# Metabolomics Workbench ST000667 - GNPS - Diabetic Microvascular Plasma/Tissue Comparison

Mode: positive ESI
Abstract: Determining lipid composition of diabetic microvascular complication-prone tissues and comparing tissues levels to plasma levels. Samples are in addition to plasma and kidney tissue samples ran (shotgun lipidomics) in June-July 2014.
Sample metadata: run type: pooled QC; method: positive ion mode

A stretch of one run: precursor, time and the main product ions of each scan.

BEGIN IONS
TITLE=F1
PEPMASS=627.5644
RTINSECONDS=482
59.0630 24
237.0969 1
239.2357 3
250.2467 1
313.2760 12
339.2919 21
355.0805 2
522.4611 9
577.5159 6
591.5760 11
609.5813 6
627.5599 100
END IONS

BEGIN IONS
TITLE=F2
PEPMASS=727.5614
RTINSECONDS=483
59.0633 3
116.9646 1
132.9872 1
195.0350 15
253.0926 2
323.1955 1
341.2090 3
359.2177 4
453.3590 1
533.3535 1
645.5256 1
665.5250 1
667.4058 1
667.4702 2
667.4972 2
669.4942 5
686.4194 1
727.5591 100
END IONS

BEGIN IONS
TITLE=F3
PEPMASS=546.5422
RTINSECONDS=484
89.0611 8
133.0843 7
149.0639 2
151.0974 53
219.1753 2
333.2981 10
347.3085 2
347.3226 3
427.0054 1
473.3820 2
529.4576 17
529.4877 2
529.5146 4
546.5479 100
END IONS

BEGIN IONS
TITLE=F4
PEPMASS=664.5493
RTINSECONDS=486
161.0950 30
203.1057 33
217.1574 9
259.1685 8
339.2874 14
340.2946 5
341.3000 6
473.3994 35
496.2649 4
529.4591 100
545.4451 4
545.4600 4
552.3140 9
608.3935 5
629.5417 17
646.6136 9
647.5527 17
664.5579 40
END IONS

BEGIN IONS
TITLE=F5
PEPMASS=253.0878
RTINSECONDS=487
59.0636 34
88.9379 3
114.9504 2
116.9689 68
134.9788 5
152.9908 3
195.0375 100
END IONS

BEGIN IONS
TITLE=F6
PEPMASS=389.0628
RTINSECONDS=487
114.9544 1
116.9688 33
134.9800 8
152.9902 2
177.0224 1
195.0365 100
329.0108 2
371.0568 20
389.0651 7
END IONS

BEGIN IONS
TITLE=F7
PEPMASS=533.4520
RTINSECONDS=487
57.0696 1
57.0756 5
59.0663 3
141.0540 4
179.1088 19
195.0316 3
232.9832 2
263.1537 2
263.1691 16
449.3939 11
472.9785 4
533.4548 100
END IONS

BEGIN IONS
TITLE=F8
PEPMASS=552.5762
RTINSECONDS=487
58.8902 2
59.0622 24
97.1049 6
133.0776 9
187.1487 3
264.2681 16
492.3093 9
520.5459 4
534.4919 9
534.5159 20
534.5417 23
535.4749 14
535.5001 48
535.5510 41
552.5781 100
END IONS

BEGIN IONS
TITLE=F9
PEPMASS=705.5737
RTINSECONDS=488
59.0631 61
60.0670 4
369.3621 4
626.9998 10
628.9844 7
629.5969 7
629.6164 2
705.5730 100
END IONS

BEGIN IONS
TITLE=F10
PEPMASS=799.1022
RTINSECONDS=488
217.0181 7
252.2647 3
264.2701 22
278.2862 1
282.2792 2
411.0492 10
588.5981 3
600.6129 11
602.6082 1
602.6390 1
605.0676 4
605.1016 1
618.6169 44
619.6230 2
636.6308 5
739.4378 1
780.6685 100
799.0908 4
END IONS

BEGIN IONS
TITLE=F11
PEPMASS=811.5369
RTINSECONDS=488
184.0728 22
185.0775 8
217.0200 34
262.2548 10
263.2541 9
392.3156 5
613.6060 15
616.1519 3
616.1797 18
617.1732 42
617.5127 100
630.6314 2
631.6172 34
643.5335 2
644.5400 5
670.6359 5
793.6779 48
811.5487 29
END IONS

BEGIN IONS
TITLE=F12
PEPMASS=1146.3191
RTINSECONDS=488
281.0491 3
299.0637 3
341.0186 4
355.0704 12
359.0455 2
371.1013 11
429.0844 7
445.1202 13
503.1113 4
519.1397 4
805.6652 2
834.6691 5
835.1744 13
835.6766 21
836.1733 10
837.6732 8
1111.2878 12
1146.3248 100
END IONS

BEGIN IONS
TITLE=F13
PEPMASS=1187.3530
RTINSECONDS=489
59.0612 2
429.3624 2
779.6127 3
815.7251 2
837.6778 15
837.7205 2
838.7052 3
839.6721 5
845.6965 5
846.1763 12
846.7003 2
876.6589 4
876.6871 3
877.1614 3
1127.6354 6
1156.4282 9
1157.2794 2
1187.3556 100
END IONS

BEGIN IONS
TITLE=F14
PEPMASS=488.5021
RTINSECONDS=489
89.0624 10
107.0727 54
162.9524 14
195.0344 7
264.2698 14
275.2543 16
289.2725 29
303.2954 5
359.2073 7
418.8209 32
419.3214 28
427.8290 18
428.3316 100
430.3973 9
437.3348 21
471.3337 8
471.4769 14
488.5040 81
END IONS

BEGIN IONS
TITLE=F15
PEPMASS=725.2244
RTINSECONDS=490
59.0631 18
117.0145 1
427.8246 3
643.4941 3
643.5129 7
643.5430 6
664.3135 1
665.4954 1
667.2379 6
725.2283 100
END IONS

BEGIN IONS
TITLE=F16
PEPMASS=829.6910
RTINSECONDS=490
184.0732 13
185.0752 2
614.6159 1
631.6211 1
633.6476 1
638.6395 2
654.6154 2
762.6355 2
778.5933 1
779.6055 1
811.6932 1
816.6877 1
817.7032 1
821.7072 10
829.6911 100
END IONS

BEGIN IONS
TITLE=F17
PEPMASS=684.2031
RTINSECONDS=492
73.0476 1
147.0643 1
207.0333 1
221.0851 5
239.0908 1
266.9991 2
281.0488 3
285.0069 2
295.1036 2
326.9571 1
341.0179 18
355.0664 14
359.0253 2
371.0996 1
400.9822 1
401.0012 2
429.0864 27
684.1976 100
END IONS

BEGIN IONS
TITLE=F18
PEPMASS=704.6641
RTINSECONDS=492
59.0627 12
184.0717 2
262.2566 1
369.3597 1
628.6044 5
704.6625 100
END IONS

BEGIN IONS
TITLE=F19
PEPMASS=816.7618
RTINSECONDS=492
86.0983 2
125.0006 4
184.0733 100
185.0765 31
798.6873 12
814.0732 8
END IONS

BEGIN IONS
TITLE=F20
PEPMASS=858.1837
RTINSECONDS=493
125.0019 3
184.0736 42
185.0767 6
186.0728 3
474.3632 3
654.6147 6
762.6423 3
778.6052 23
815.6931 39
817.6015 4
834.9848 4
837.6829 100
838.6765 5
839.6830 4
839.7205 4
841.5887 4
841.6091 11
858.1869 10
END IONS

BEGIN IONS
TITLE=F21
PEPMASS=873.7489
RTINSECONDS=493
184.0736 15
797.6887 1
815.6980 100
873.7501 17
END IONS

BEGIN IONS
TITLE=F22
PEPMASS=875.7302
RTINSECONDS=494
184.0734 12
185.0756 4
654.6238 1
670.6165 1
690.6489 8
692.5998 5
778.6130 2
815.5894 3
816.5956 32
816.6993 11
817.7043 100
837.6826 6
845.6625 3
872.8506 1
END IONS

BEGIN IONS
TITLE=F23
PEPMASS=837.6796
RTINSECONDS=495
654.6138 12
778.6057 23
834.9915 1
837.6786 100
END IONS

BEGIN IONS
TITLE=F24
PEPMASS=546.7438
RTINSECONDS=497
133.0907 10
149.0639 4
161.0976 6
195.0349 2
197.2308 2
203.1040 8
217.1619 5
219.1722 12
261.1483 21
276.1739 33
294.1935 3
315.2907 5
329.3125 8
411.8329 5
476.3046 8
487.4512 10
529.3612 14
529.4583 100
END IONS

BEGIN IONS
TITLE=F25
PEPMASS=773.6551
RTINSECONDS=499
264.2693 5
392.3853 4
614.6186 25
632.6309 100
712.5956 4
755.6354 11
755.6644 2
756.5040 1
771.1383 1
773.6481 94
END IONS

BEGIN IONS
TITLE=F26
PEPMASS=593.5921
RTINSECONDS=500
59.0637 6
116.9692 2
195.0352 17
309.3247 10
310.3109 37
327.3358 14
399.2401 6
472.9763 3
533.9915 3
535.3542 18
576.5981 3
593.5936 100
END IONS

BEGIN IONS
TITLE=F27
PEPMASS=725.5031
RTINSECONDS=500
59.0640 7
116.9682 6
195.0363 100
357.2021 28
427.0080 3
447.3648 2
472.9410 2
542.4673 2
542.5035 2
628.5148 3
643.5295 23
651.1667 2
651.1851 2
665.4623 2
665.4808 2
667.2173 9
667.2408 7
723.2488 6
END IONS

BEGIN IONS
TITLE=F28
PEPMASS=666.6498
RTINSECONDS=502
59.0630 7
262.2513 1
263.2628 1
282.2770 1
300.2979 1
318.2983 2
337.2727 5
339.2894 1
369.3030 2
369.3333 11
561.4872 2
590.6034 1
618.6126 2
630.6068 6
631.5626 55
648.6263 15
649.5652 5
666.6447 100
END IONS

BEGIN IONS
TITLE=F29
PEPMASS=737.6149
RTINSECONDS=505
59.0636 7
369.3454 3
370.3558 4
450.2833 1
579.5303 5
579.5543 1
585.4738 1
586.4936 1
653.2014 1
669.2096 2
669.2396 2
677.5205 1
702.5697 5
702.6310 1
719.7385 1
720.5878 6
735.2443 1
737.6124 100
END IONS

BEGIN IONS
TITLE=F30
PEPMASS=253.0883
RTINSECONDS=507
59.0635 40
88.9376 3
114.9533 4
116.9687 75
134.9798 6
152.9896 3
195.0366 100
253.0907 12
END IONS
